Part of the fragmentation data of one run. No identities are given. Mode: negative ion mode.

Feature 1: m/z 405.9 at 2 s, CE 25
311.8(100%)

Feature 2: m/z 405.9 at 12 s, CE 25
311.8(100%)

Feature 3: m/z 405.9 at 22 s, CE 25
311.8(100%)

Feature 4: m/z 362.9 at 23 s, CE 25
268.9(100%)

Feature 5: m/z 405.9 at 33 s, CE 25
311.9(100%)

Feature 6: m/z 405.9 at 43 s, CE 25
311.8(100%)

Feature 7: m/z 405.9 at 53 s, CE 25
311.8(100%)

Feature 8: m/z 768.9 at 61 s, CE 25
518.9(100%)|674.8(49%)

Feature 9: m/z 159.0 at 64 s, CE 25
114.9(100%)

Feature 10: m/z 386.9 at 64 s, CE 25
272.9(100%)

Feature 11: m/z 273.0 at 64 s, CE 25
158.9(100%)|228.9(40%)

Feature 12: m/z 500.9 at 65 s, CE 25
272.9(38%)|386.8(100%)

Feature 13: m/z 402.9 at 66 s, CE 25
174.9(13%)|288.8(100%)

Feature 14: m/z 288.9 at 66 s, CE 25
158.9(9%)|174.9(100%)|244.8(28%)

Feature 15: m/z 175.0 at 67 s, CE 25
130.9(100%)|146.9(31%)

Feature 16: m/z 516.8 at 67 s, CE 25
288.8(27%)|402.8(100%)

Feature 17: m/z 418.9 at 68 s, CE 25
288.8(24%)|304.9(100%)

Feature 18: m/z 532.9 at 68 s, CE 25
304.8(52%)|402.8(39%)|418.8(100%)

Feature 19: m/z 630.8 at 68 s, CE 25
402.8(54%)|516.7(100%)

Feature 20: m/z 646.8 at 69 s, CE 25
532.7(100%)

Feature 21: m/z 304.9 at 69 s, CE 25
174.9(100%)|260.8(19%)

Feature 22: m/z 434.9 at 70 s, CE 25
304.8(100%)|367.0(91%)

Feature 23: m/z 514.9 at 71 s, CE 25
378.7(100%)|446.7(29%)

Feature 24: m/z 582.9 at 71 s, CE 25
446.6(100%)|514.6(59%)

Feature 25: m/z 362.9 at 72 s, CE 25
226.9(92%)|294.8(100%)

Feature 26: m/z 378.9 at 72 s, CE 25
242.9(100%)|310.7(78%)

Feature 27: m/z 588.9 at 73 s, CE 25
316.8(13%)|384.8(7%)|452.7(100%)|520.6(39%)

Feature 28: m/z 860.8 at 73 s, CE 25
588.6(71%)|656.6(29%)|724.4(100%)|792.5(46%)

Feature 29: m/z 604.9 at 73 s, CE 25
452.7(91%)|468.6(50%)|520.6(100%)

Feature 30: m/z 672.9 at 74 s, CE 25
520.6(87%)|536.6(69%)|588.5(100%)

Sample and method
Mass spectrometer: LTQ FT Ultra
